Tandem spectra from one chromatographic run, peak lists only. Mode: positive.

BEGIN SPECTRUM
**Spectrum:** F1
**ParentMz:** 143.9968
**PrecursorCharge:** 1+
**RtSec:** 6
ProductMz	I
56.9652	2.5
78.9970	2.7
79.0180	5.9
84.9597	100.0
88.0231	3.4
97.0075	11.4
102.0128	2.8
102.9702	19.7
120.0235	38.5
120.9808	6.8
121.9660	6.8
122.0191	71.8
143.9968	2.3
END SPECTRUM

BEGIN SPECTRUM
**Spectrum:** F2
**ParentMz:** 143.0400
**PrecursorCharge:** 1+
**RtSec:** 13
ProductMz	I
56.9652	6.2
70.0128	5.8
72.9373	3.5
78.9970	3.5
79.0180	46.5
84.9598	100.0
88.0231	25.4
97.0076	14.5
102.0129	6.7
102.9702	21.6
113.9636	2.0
120.0235	81.0
120.9808	7.3
143.0394	2.4
END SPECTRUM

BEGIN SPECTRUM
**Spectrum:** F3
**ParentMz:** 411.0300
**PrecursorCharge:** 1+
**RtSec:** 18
ProductMz	I
128.9860	11.5
146.9964	10.6
163.9513	4.5
177.9850	3.9
183.9919	26.0
189.0184	19.0
191.9462	7.9
195.9954	10.0
198.0076	5.2
202.0017	18.7
207.0292	10.7
209.9568	44.9
227.9671	4.7
243.0289	4.5
258.0400	9.2
261.9510	4.1
278.9776	43.8
279.9613	8.0
292.0269	11.7
296.9879	100.0
323.9991	8.9
411.0310	16.1
END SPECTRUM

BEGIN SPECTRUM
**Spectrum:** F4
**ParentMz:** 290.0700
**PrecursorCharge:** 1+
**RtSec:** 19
ProductMz	I
125.0016	7.0
143.0121	9.7
145.0277	8.6
171.0076	10.1
175.0293	10.2
189.0184	100.0
190.0017	22.1
207.0285	61.2
208.0135	47.7
239.8193	6.3
246.0397	61.3
247.0243	32.4
264.0497	8.3
265.0351	14.1
END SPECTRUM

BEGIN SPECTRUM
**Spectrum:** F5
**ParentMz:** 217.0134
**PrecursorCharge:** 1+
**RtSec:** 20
ProductMz	I
56.9653	6.6
72.9372	4.1
84.9598	4.7
131.0017	35.9
143.0128	4.9
145.0284	8.0
146.0125	6.3
147.9514	16.4
147.9690	5.3
149.0121	100.0
151.9384	5.1
157.0263	12.4
167.0225	24.0
170.9496	4.1
175.9647	6.8
177.0072	65.8
189.0183	19.2
193.9574	23.8
193.9735	4.2
195.0169	12.2
202.9637	4.2
207.0289	11.5
END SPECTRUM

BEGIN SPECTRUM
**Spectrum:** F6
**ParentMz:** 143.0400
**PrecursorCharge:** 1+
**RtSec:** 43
ProductMz	I
56.9652	3.8
60.9868	2.6
70.0128	5.2
72.9373	3.9
78.9971	5.3
79.0180	42.0
84.9598	100.0
88.0232	20.6
90.9477	2.2
97.0076	18.9
102.0130	7.5
102.9702	18.4
113.9636	3.1
120.0235	99.9
120.9808	6.3
143.0393	3.3
END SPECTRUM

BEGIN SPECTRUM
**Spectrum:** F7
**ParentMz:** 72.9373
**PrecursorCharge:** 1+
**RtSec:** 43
ProductMz	I
53.0390	2.1
55.0547	87.9
55.9349	12.4
56.0499	2.2
56.0580	3.1
57.0577	23.2
72.9373	100.0
END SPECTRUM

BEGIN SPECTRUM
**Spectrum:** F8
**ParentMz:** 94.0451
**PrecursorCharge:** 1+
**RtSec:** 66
ProductMz	I
56.9652	3.1
62.0241	3.1
67.0546	2.9
71.0294	100.0
80.0345	23.9
END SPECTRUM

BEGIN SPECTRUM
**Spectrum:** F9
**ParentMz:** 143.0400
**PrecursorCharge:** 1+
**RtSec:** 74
ProductMz	I
56.9652	4.6
70.0128	6.0
72.9373	5.7
78.9972	4.0
79.0180	36.9
84.9597	100.0
88.0231	19.5
90.9476	2.2
97.0076	16.9
102.0129	6.4
102.9702	20.0
113.9635	4.6
120.0235	91.9
120.9808	7.0
143.0391	2.8
END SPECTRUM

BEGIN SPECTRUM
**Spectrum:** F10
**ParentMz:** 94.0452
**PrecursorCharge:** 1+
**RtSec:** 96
ProductMz	I
56.9652	5.8
62.0242	2.2
67.0547	2.3
71.0294	100.0
72.0280	5.5
80.0346	28.9
END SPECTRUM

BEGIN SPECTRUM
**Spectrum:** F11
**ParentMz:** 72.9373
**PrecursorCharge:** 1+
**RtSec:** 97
ProductMz	I
53.0390	2.1
55.0547	85.4
55.9349	14.1
57.0578	18.9
61.0109	1.7
62.9901	4.3
72.9374	100.0
END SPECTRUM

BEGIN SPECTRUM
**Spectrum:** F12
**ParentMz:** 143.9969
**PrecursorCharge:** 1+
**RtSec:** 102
ProductMz	I
56.9653	2.1
78.9971	2.9
79.0180	8.8
84.9598	100.0
88.0232	4.3
97.0076	11.9
102.0131	3.6
102.9702	20.3
104.0087	2.1
120.0236	41.0
120.9808	7.4
121.9661	6.2
122.0192	77.1
END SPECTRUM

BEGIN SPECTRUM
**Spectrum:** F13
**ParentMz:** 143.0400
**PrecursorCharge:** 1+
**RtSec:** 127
ProductMz	I
56.9652	3.6
70.0128	4.8
72.9374	5.4
78.9972	4.3
79.0181	30.3
84.9598	100.0
88.0232	18.4
90.9478	3.0
97.0077	17.7
102.0130	6.7
102.9702	20.0
113.9636	3.8
120.0236	90.3
120.9808	7.3
143.0394	2.7
END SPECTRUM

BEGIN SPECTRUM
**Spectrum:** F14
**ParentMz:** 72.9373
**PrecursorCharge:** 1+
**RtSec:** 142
ProductMz	I
53.0391	2.1
55.0547	91.4
55.9349	15.9
56.0580	4.7
57.0577	21.5
61.0109	2.3
62.9901	4.1
72.9374	100.0
END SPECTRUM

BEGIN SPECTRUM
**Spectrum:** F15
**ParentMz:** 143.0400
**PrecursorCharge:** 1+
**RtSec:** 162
ProductMz	I
56.9653	3.3
70.0128	5.6
72.9373	4.9
78.9973	3.7
79.0181	32.1
84.9598	100.0
88.0232	17.4
90.9478	2.4
97.0076	14.8
102.0129	6.2
102.9703	18.7
113.9636	4.1
120.0236	85.0
120.9808	6.6
143.0395	2.9
END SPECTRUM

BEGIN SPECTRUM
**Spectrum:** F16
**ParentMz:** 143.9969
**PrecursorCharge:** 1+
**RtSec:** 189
ProductMz	I
56.9653	2.9
78.9972	3.9
79.0181	11.4
84.9598	100.0
88.0232	7.1
97.0077	16.2
102.0131	4.8
102.9703	19.2
104.0085	3.2
120.0236	52.0
120.9808	7.8
121.9662	9.2
122.0193	99.9
125.9863	2.1
END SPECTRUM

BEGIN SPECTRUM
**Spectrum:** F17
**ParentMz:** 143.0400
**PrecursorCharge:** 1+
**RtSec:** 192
ProductMz	I
56.9653	5.3
70.0129	7.8
72.9375	2.4
78.9972	5.0
79.0181	55.4
84.9598	92.9
88.0232	28.5
97.0076	19.7
102.0130	8.6
102.9702	17.6
113.9637	2.1
120.0236	100.0
120.9808	6.1
143.0394	3.2
END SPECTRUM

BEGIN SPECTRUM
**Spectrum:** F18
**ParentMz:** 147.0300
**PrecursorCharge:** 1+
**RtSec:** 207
ProductMz	I
55.9348	10.2
64.9276	7.7
78.9971	8.8
83.0127	3.4
88.9528	19.3
88.9687	7.3
97.0077	44.1
105.9542	7.9
106.9630	3.1
120.0236	20.3
122.0192	22.0
123.0224	11.6
123.9644	70.0
124.0148	100.0
128.9507	38.6
129.9992	2.3
130.0076	15.8
130.0287	8.2
142.0255	7.9
147.0308	4.3
END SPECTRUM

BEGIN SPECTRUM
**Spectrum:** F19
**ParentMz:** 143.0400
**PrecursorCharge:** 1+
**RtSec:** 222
ProductMz	I
56.9652	7.7
60.9581	3.8
70.0128	15.8
78.9972	5.5
79.0180	86.1
84.9597	72.1
88.0231	46.9
97.0076	19.5
102.0129	8.9
102.9702	13.1
120.0235	100.0
120.9807	5.3
143.0397	3.7
END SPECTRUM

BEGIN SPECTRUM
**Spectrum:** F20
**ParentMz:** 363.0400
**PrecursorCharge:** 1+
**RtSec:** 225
ProductMz	I
84.9597	6.2
172.8110	3.9
172.9985	3.5
198.0543	5.5
208.0392	29.9
226.0497	6.8
232.9276	4.9
235.8638	3.4
317.0384	5.0
323.0558	16.7
335.0482	38.9
352.7063	4.1
353.0591	100.0
363.0433	62.7
END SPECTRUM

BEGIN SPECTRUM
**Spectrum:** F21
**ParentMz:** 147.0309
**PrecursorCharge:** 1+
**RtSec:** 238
ProductMz	I
64.9275	11.6
64.9551	2.7
78.9972	8.0
88.9528	16.4
97.0076	29.4
105.9542	3.7
106.9631	2.5
120.0234	11.5
122.0191	21.7
123.0224	11.0
123.9643	56.1
124.0149	100.0
128.9503	16.4
130.0077	10.2
130.0287	2.8
142.0254	9.7
147.0311	2.5
END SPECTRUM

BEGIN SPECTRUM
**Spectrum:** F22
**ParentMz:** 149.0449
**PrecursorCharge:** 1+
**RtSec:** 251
ProductMz	I
50.9581	3.8
67.0295	4.3
71.9295	5.2
72.9370	5.1
73.0469	4.9
89.9398	41.5
90.9031	5.2
91.0575	20.1
93.0368	7.7
95.0307	5.8
97.0074	11.1
99.0032	32.3
107.9502	52.1
121.0284	19.7
122.0191	100.0
125.9610	69.8
130.9662	57.3
132.0038	11.2
149.0446	69.7
END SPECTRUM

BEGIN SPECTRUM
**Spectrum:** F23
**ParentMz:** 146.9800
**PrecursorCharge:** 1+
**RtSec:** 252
ProductMz	I
64.9275	12.6
64.9550	7.2
78.9973	2.7
88.9525	9.9
88.9683	2.6
97.0074	16.2
105.9536	6.2
120.0236	7.1
122.0191	33.4
123.0230	17.4
123.9643	64.3
124.0148	100.0
128.9507	12.1
130.0076	3.4
142.0254	9.4
146.9807	7.6
END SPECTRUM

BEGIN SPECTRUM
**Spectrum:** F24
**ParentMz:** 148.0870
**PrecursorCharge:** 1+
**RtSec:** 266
ProductMz	I
71.9293	5.4
72.9374	4.5
88.9525	34.9
89.9398	17.8
97.0076	62.0
107.9503	30.0
108.0564	4.0
108.8700	3.6
120.0236	26.4
121.0285	7.8
124.0148	15.5
125.9608	34.5
130.0083	7.9
130.9667	29.8
148.0867	100.0
END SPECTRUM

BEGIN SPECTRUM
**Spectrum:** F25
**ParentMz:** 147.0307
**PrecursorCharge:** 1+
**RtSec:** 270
ProductMz	I
64.9276	8.3
64.9550	2.7
78.9970	2.2
88.9527	7.9
97.0076	22.1
105.9538	6.7
120.0239	7.4
122.0193	21.8
123.0231	10.7
123.9643	57.3
124.0149	100.0
128.9511	7.4
130.0083	7.0
142.0260	13.4
147.0306	6.8
END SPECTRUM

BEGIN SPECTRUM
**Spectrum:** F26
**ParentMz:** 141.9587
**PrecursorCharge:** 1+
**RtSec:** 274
ProductMz	I
56.9652	8.3
60.0449	2.4
60.9581	4.6
70.0128	17.2
72.9374	2.9
79.0180	100.0
88.0232	56.1
97.0077	8.9
97.0283	2.5
100.0242	3.1
102.0131	3.9
102.0340	2.0
113.9637	3.1
118.9679	5.2
120.0236	53.0
END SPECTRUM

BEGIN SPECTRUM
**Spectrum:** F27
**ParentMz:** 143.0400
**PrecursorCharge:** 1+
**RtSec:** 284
ProductMz	I
56.9653	9.1
60.9581	3.4
70.0129	17.8
79.0181	100.0
84.9598	15.0
88.0232	44.8
97.0076	6.4
102.0130	2.5
102.9703	2.6
120.0236	31.2
END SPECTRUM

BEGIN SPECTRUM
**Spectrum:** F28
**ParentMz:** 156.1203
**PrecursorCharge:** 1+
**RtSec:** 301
ProductMz	I
56.9653	30.4
72.9373	8.6
74.0966	7.1
74.9378	15.8
77.0419	7.9
87.0624	5.3
90.9477	3.5
92.9480	3.4
93.0365	7.3
97.9913	9.8
105.0730	100.0
113.9637	8.0
114.9666	5.2
115.9640	49.3
116.0019	5.6
121.0679	4.3
128.0889	5.1
130.0627	5.3
131.9742	3.4
132.9761	4.1
133.1043	25.8
133.9746	16.7
END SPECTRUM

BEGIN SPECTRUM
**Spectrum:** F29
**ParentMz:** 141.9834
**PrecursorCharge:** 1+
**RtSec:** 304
ProductMz	I
56.9653	12.2
60.9580	3.6
70.0129	17.2
78.9971	2.9
79.0180	99.2
81.0145	2.3
84.9598	36.2
88.0232	49.9
97.0076	13.3
102.0130	2.6
102.9702	7.3
104.0086	2.7
120.0236	34.5
121.9661	12.7
122.0192	100.0
END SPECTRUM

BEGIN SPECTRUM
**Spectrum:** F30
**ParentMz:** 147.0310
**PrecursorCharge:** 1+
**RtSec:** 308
ProductMz	I
64.9277	14.6
64.9550	7.6
83.0129	9.4
88.9527	6.6
97.0079	13.3
102.9894	2.0
105.9537	8.2
120.0237	2.1
122.0190	19.8
123.0230	11.7
123.9644	82.1
124.0149	100.0
142.0251	13.9
147.0309	8.9
END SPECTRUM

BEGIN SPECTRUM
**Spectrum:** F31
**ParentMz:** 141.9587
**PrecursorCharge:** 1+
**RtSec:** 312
ProductMz	I
56.9652	9.0
60.9581	3.9
70.0128	19.3
79.0180	100.0
88.0232	52.9
97.0076	4.0
97.0285	2.4
118.9675	4.4
120.0235	21.8
END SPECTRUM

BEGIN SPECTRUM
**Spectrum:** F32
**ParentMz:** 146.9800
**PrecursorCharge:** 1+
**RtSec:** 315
ProductMz	I
64.9276	14.5
64.9551	9.8
88.9528	2.4
92.0182	2.8
97.0077	13.6
102.9892	2.3
105.9536	9.5
122.0191	30.7
123.0230	16.3
123.9643	95.1
124.0149	100.0
128.9505	2.1
129.0698	2.5
142.0254	12.1
146.9808	10.1
END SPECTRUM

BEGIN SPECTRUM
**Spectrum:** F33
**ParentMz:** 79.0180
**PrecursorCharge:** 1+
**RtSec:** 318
ProductMz	I
53.0028	1.9
56.9653	36.4
61.0111	22.5
62.0189	6.8
62.9904	2.9
63.9981	76.0
67.5102	6.0
76.5154	1.7
79.0214	100.0
END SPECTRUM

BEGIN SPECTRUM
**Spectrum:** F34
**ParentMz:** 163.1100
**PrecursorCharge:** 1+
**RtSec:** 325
ProductMz	I
80.9452	3.8
82.0139	14.8
100.0243	100.0
105.0335	4.6
116.9661	6.3
118.0348	35.5
123.0401	8.3
123.0802	5.3
139.9819	17.6
140.0296	26.9
140.9724	3.4
141.0250	2.3
141.0511	4.5
145.0645	2.5
163.1117	26.8
END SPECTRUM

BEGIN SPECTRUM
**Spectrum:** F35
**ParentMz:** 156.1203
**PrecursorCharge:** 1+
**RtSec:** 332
ProductMz	I
56.9652	13.6
72.9373	7.1
73.9377	2.3
74.0967	2.9
74.9377	12.8
77.0418	9.3
87.0624	4.4
90.9476	2.6
92.9481	3.8
93.0366	7.2
97.9912	5.3
105.0730	100.0
113.9636	6.4
114.9654	5.4
115.0933	2.3
115.9640	44.0
121.0680	2.5
128.0889	5.8
131.9742	2.5
132.9757	2.7
133.1042	23.4
133.9745	14.5
END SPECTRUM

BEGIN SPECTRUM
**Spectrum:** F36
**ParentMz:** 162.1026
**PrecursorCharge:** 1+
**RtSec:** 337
ProductMz	I
80.9454	4.2
82.0138	17.0
100.0242	100.0
105.0339	2.7
116.9663	6.4
118.0348	38.0
121.9576	4.3
123.0400	10.0
139.9819	14.4
140.0296	29.0
140.9728	4.2
141.0507	5.0
162.1023	4.8
END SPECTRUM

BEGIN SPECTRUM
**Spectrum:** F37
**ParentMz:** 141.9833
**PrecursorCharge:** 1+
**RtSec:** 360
ProductMz	I
56.9652	7.6
60.9580	2.7
70.0128	18.0
79.0180	100.0
88.0231	46.4
118.9673	8.5
120.0234	5.7
END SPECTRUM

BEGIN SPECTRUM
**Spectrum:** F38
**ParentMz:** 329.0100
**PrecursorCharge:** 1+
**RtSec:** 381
ProductMz	I
52.0247	2.5
84.9598	4.1
90.9767	21.1
98.9842	100.0
174.9915	6.2
208.8829	4.4
220.9344	3.3
222.8998	4.4
237.9084	5.5
240.9108	7.5
242.9061	4.3
264.8729	13.2
265.9023	5.2
268.2643	5.7
269.1772	3.4
282.8832	4.9
END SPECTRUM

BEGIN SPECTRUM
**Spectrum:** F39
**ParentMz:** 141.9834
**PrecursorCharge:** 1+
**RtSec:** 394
ProductMz	I
56.9653	9.1
60.9581	2.1
70.0129	20.8
79.0180	100.0
88.0232	45.6
102.0339	2.0
118.9674	9.4
120.0235	2.3
END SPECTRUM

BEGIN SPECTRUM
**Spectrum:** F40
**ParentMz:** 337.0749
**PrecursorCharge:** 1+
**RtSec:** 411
ProductMz	I
56.0425	2.2
57.0085	2.5
80.9478	3.0
84.9599	3.1
90.0432	2.6
100.8530	2.6
204.9326	3.2
232.9283	24.5
249.8683	2.5
250.9391	12.9
299.0612	3.4
337.0730	100.0
END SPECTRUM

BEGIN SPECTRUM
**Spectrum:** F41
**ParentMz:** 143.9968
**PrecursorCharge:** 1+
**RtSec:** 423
ProductMz	I
60.9581	2.8
62.9294	17.7
72.0092	3.8
79.0180	2.3
80.0159	4.3
81.0144	27.9
84.9597	5.9
90.0196	13.0
97.0076	4.5
103.9555	10.9
120.9649	2.5
121.9661	100.0
122.0191	60.3
END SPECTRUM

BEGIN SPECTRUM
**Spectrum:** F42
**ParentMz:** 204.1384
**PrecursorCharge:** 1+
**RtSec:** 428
ProductMz	I
72.9374	2.0
112.9668	0.8
113.9636	36.7
121.9567	2.5
122.0710	1.3
131.9742	15.9
139.9814	1.2
154.9900	5.6
163.0978	1.9
189.1151	3.1
204.1384	100.0
END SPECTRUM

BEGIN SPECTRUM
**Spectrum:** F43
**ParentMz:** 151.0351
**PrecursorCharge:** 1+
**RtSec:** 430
ProductMz	I
70.9421	19.4
70.9581	32.5
71.9405	20.1
71.9521	40.2
88.0042	100.0
88.9685	12.9
89.0020	68.5
97.0095	51.7
98.0072	41.5
100.0142	23.6
101.0111	19.1
111.0202	37.6
111.9683	36.7
111.9842	11.8
112.0178	30.2
112.9666	20.8
115.9640	21.7
117.9594	16.0
129.9789	14.8
133.9746	14.2
135.9700	9.0
138.9799	9.9
END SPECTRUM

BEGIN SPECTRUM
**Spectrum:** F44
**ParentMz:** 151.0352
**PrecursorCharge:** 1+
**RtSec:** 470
ProductMz	I
70.9421	9.3
70.9581	13.1
71.9405	12.4
71.9521	13.0
78.9988	7.4
88.0042	100.0
89.0020	84.2
97.0095	56.1
98.0072	45.1
100.0142	23.5
101.0111	17.1
111.0202	45.3
111.9683	17.7
111.9844	6.3
112.0178	33.7
112.9665	13.0
115.9640	27.8
117.9594	20.0
129.9787	6.4
133.9744	12.0
135.9700	11.1
138.9799	9.9
END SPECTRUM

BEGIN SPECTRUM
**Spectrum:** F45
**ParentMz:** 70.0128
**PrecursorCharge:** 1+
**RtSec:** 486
ProductMz	I
69.0450	100.0
70.0290	30.8
70.0483	6.8
70.0654	10.7
END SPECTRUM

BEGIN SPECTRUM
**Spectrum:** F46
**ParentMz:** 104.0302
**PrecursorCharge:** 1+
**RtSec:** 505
ProductMz	I
58.0656	100.0
59.0691	3.4
60.9581	7.1
62.0490	3.8
62.9293	5.8
64.0186	3.2
END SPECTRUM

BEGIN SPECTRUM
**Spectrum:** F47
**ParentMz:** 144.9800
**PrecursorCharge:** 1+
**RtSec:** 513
ProductMz	I
62.9294	17.4
81.0144	3.5
90.0194	2.0
103.9555	11.2
120.9648	4.4
121.9661	100.0
122.9643	2.1
144.9820	11.4
END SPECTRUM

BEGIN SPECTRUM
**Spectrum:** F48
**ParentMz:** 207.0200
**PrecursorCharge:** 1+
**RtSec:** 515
ProductMz	I
84.9597	7.6
115.9640	100.0
116.9728	3.5
133.9745	35.1
143.9967	2.4
156.9906	10.6
165.9909	8.2
184.0014	12.9
207.0174	2.2
END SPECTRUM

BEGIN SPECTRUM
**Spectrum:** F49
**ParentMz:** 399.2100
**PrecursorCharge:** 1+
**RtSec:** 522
ProductMz	I
56.0140	4.2
57.0703	67.1
59.9863	4.1
72.0113	5.2
76.9329	5.5
115.9640	81.3
117.9596	72.4
133.9747	24.4
135.9700	28.2
141.0996	5.0
184.0729	21.9
250.0101	5.1
264.2685	11.3
270.8463	5.1
334.8252	10.7
335.8211	33.5
353.8323	10.5
399.2106	100.0
END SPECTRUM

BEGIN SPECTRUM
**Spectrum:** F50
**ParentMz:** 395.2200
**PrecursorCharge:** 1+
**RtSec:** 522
ProductMz	I
115.9640	30.9
116.9717	30.2
116.9843	20.0
133.9746	9.3
145.0157	12.0
158.9946	35.0
170.9953	11.7
173.0107	40.9
174.9904	60.1
177.0056	34.3
181.0521	11.0
185.0101	21.4
187.0266	11.2
189.0053	62.5
191.0212	20.1
195.0680	11.1
199.0252	9.3
203.0209	17.3
209.0833	19.3
313.1657	39.0
331.1772	100.0
349.1882	50.6
END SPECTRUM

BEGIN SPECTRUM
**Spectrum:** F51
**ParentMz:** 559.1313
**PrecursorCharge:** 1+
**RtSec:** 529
ProductMz	I
80.9477	1.2
91.0571	1.1
93.0546	0.9
225.0618	1.0
334.1426	0.8
357.0666	1.1
415.9720	0.8
429.0688	0.8
500.5613	0.9
559.1307	100.0
END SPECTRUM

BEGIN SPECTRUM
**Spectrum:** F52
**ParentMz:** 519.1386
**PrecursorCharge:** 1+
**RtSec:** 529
ProductMz	I
73.0470	16.4
91.0573	38.2
149.0449	22.5
167.0553	53.7
168.0570	4.4
223.0638	3.7
225.0431	6.9
239.0947	8.9
281.0499	11.0
283.0299	9.8
299.0610	100.0
300.0616	15.3
344.9763	17.4
359.0290	8.4
415.0369	5.3
END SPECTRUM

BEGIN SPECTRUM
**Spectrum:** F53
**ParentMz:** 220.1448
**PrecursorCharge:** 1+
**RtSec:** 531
ProductMz	I
57.0752	2.7
72.9374	7.1
113.9640	20.9
129.9791	3.5
131.9734	3.1
137.1075	4.1
137.9229	38.1
138.9588	31.6
154.9905	3.3
155.9333	85.3
155.9743	13.2
156.9695	100.0
161.1079	4.7
162.0662	3.1
173.9436	10.5
174.9797	2.9
177.1137	5.6
178.0965	5.2
178.9491	4.7
178.9899	3.6
179.9859	19.6
220.1452	18.2
END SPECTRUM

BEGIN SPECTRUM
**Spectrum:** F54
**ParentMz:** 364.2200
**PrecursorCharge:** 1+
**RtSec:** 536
ProductMz	I
57.0703	2.6
80.9482	2.8
149.0235	2.4
251.0813	8.3
252.0893	6.0
253.0961	12.7
258.8429	2.0
265.0969	100.0
266.0999	10.1
364.2151	25.1
END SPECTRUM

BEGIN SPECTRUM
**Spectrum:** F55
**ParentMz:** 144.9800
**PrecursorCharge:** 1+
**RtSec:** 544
ProductMz	I
62.9294	17.1
103.9555	10.2
120.9648	3.3
121.9661	100.0
144.9821	12.4
END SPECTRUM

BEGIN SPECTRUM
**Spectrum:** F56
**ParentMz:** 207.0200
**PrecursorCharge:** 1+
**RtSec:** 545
ProductMz	I
115.9640	100.0
116.9726	3.7
133.9745	34.4
156.9906	10.3
165.9908	7.7
184.0014	12.4
207.0173	2.1
END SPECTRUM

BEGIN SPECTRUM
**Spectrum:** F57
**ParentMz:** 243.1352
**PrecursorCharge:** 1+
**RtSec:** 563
ProductMz	I
57.0391	4.4
84.9279	4.9
107.9668	24.0
109.0282	4.8
114.9563	54.5
132.9671	29.8
160.0877	5.1
178.9595	100.0
184.8886	8.3
196.9699	6.9
201.1118	6.6
201.9757	22.4
END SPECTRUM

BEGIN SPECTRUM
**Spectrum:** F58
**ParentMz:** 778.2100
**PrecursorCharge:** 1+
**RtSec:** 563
ProductMz	I
73.0471	38.4
91.0573	100.0
114.0739	9.0
149.0443	9.1
167.0558	26.6
223.0630	51.3
225.0431	34.2
281.0503	11.4
285.0071	39.7
299.0605	68.5
300.0630	8.7
348.4215	6.4
355.0695	89.6
356.0698	12.4
359.0294	35.2
371.0989	8.7
373.0815	7.0
409.5001	6.0
429.0891	22.3
END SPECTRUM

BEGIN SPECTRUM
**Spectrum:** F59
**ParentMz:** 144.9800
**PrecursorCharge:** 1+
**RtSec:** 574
ProductMz	I
62.9294	18.1
103.9555	11.6
120.9648	2.4
121.9661	100.0
144.9820	12.1
END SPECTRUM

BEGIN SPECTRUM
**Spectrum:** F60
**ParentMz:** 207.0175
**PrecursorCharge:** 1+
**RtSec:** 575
ProductMz	I
115.9640	100.0
116.9728	3.8
133.9746	34.4
156.9906	10.7
165.1134	3.8
165.9908	7.5
184.0014	12.5
207.0174	2.3
END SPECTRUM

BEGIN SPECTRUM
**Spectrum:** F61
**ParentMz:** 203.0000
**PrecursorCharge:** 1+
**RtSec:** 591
ProductMz	I
77.8940	38.6
80.1027	43.9
111.9685	83.3
117.9598	60.3
119.9569	96.0
121.0434	56.6
121.0758	91.7
129.9802	44.6
161.0825	67.2
162.0660	51.9
162.1034	100.0
186.1025	66.6
186.8972	47.3
END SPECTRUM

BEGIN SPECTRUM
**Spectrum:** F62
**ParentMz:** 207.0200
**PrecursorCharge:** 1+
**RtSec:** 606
ProductMz	I
115.9640	100.0
116.9727	4.0
133.9745	32.2
156.9906	11.3
165.1134	4.2
165.9908	7.4
184.0014	12.2
207.0172	2.6
END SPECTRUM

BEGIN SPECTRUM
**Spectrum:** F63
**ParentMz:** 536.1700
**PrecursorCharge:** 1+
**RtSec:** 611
ProductMz	I
73.0470	11.0
91.0573	22.9
114.0735	2.4
149.0448	18.4
167.0554	47.6
168.0553	2.7
190.0716	2.0
221.0841	3.3
223.0636	4.7
225.0428	6.0
239.0946	10.1
281.0504	10.4
283.0298	6.0
299.0611	100.0
300.0615	16.3
344.9764	12.2
359.0285	7.3
415.0365	7.4
END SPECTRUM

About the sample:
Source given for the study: food fermentation metagenome
Acquired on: Q Exactive
Preparation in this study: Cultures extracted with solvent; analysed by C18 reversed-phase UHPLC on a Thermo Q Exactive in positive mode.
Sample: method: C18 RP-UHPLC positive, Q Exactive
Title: cheese cultures - Jan 2018
